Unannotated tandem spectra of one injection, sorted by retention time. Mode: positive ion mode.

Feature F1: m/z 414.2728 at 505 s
strong (>30%): 414.2686
medium (5-30%): 91.0508 105.0684 107.0471 107.0862 109.0994 117.0710 121.1020 124.0182 129.0712 133.0991 135.1137 145.0947 147.1158 155.0648 155.1167 159.1162 176.1543 200.1510 213.1599 229.1978 233.1820 240.2484 241.0281 242.2024 301.1410 302.1442 325.2793 329.3055 394.3577 395.3680 396.3770 396.4211 397.3811 412.2437 412.3106

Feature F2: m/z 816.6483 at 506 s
strong (>30%): 816.6403
medium (5-30%): 227.2047 429.2408 799.6124 800.6197
weak (<5%): 133.0860 135.1160 149.0925 175.1004 177.1102 208.1707 221.1372 222.1465 253.2837 259.1380 266.1653 307.1067 316.2392 341.3414 342.3421 409.3867 413.2701 414.2727 424.9263 430.2352 445.2495 475.7979 486.2848 521.4507 547.3409 550.5064 703.5122 813.6424 814.1847 814.5517 814.6310

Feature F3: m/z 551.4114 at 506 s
strong (>30%): 539.9120 540.4134 540.9184 542.3879 542.8890 548.4236 548.9288 551.4058
medium (5-30%): 115.1118 117.0916 173.1539 174.1584 175.1314 214.1588 231.1957 233.1767 241.2004 243.1778 269.7214 272.1941 289.2403 298.7415 299.2426 328.2626 387.2673 405.3256 427.3074 541.4164 541.9274 543.3903 543.8990 549.4295

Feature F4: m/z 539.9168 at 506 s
strong (>30%): 173.1531 269.7188 539.9138
medium (5-30%): 115.1122 117.0913 159.1394 175.1353 214.1549 231.1923 233.1702 243.1756 249.2059 251.1851 270.2208 272.1974 272.7001 289.2372 291.2131 298.7393 299.2417 299.7475 301.2202 326.2461 331.2375 356.7803 429.2828 463.3668 465.3351 520.4677 537.4305

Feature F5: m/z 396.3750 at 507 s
strong (>30%): 396.3717
medium (5-30%): 91.0557 105.0683 106.0744 115.0521 117.0676 119.0846 121.1008 125.1329 128.0593 130.0739 131.0843 144.0953 145.0993 146.1095 147.1168 159.1164 195.1318 213.1665 214.1625 231.2038 233.2306 239.1520 241.1921 256.2274 263.2831 275.2720 283.2422 287.2752 289.2792 298.2658 313.2904 335.1824 381.2921 393.2893 394.3000

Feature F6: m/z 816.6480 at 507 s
strong (>30%): 816.6404
medium (5-30%): 133.0926 341.2665 547.3300 799.6207 800.6216 801.6127
weak (<5%): 104.9919 115.0726 117.0947 169.0681 177.1158 195.1512 205.1461 259.0996 265.1380 273.1879 278.9157 279.2810 281.8452 289.1854 309.2426 323.1961 337.1654 347.2016 402.7842 423.3294 430.2413 465.3137 475.3617 592.4464 711.5981 812.9030 813.6373 814.6706 815.0358

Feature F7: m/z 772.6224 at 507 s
strong (>30%): 772.6122
medium (5-30%): 133.0871 177.1153 755.5846 756.5839
weak (<5%): 115.0726 115.1131 145.1235 175.1303 184.0741 193.1373 221.1403 225.0540 240.7257 249.1734 270.2123 281.0448 282.2159 301.2156 327.7585 341.3605 342.3413 350.2609 353.2215 383.2130 384.0346 385.3618 401.3689 465.3523 474.4327 532.7109 549.3585 617.5334 737.4826 757.5564 757.6082

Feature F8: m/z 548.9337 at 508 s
strong (>30%): 173.1544 539.9136 540.4152 540.9166 542.3919 548.9273
medium (5-30%): 115.1116 117.0896 174.1552 175.1319 231.1942 233.1750 241.1989 243.1771 269.7198 272.1988 289.2378 298.7387 301.2185 327.7616 347.2775 541.4211 542.8896 543.3936
weak (<5%): 214.1550 251.1836 270.2222 328.2625 330.2428 385.8047

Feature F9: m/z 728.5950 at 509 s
strong (>30%): 728.5894
medium (5-30%): 117.0926 133.0853 176.1332 221.1340 711.5629 712.5674
weak (<5%): 127.0813 141.1631 166.1315 177.1171 195.0735 200.8583 231.0164 245.0295 249.1076 255.1593 271.2657 298.3140 299.7579 307.2496 313.2729 342.3510 353.2216 415.1747 423.2764 431.0590 460.2704 478.8429 508.3007 559.2304 623.5164 711.6992 713.5590 723.9344 726.6277

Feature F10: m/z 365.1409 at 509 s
strong (>30%): 365.1362
medium (5-30%): 167.0373 199.0281 243.0974 275.0742 282.9914 363.2874
weak (<5%): 158.9611 216.0521

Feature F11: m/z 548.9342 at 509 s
strong (>30%): 173.1539 539.9135 540.4146 542.3904 548.9285
medium (5-30%): 115.1117 117.0903 174.1572 175.1339 214.1536 231.1955 233.1751 243.1755 269.7193 270.2205 272.1984 289.2350 298.7405 299.2407 327.7632 540.9178 541.4169 542.8928 543.3920
weak (<5%): 241.1994 301.2174 328.2640 347.2776 356.7798 359.2595 405.3236

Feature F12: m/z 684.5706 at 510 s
strong (>30%): 684.5624
medium (5-30%): 97.0601 107.0904 133.0969 139.1155 177.1108 178.0965 202.1339 211.2340 253.2067 265.1672 271.1871 289.2328 297.3361 307.1450 326.1409 337.2202 338.1153 342.3522 365.1392 371.2162 385.3488 417.9878 426.3825 444.2684 513.2252 553.3788 553.8600 617.5096 619.4056 664.3953 667.5421 668.5408 669.5384 670.5368 682.4460

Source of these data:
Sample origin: Homo sapiens
Acquired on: maXis
Study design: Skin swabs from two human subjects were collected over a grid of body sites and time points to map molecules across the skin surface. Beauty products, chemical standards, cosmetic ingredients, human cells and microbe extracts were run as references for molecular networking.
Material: skin swab
Project: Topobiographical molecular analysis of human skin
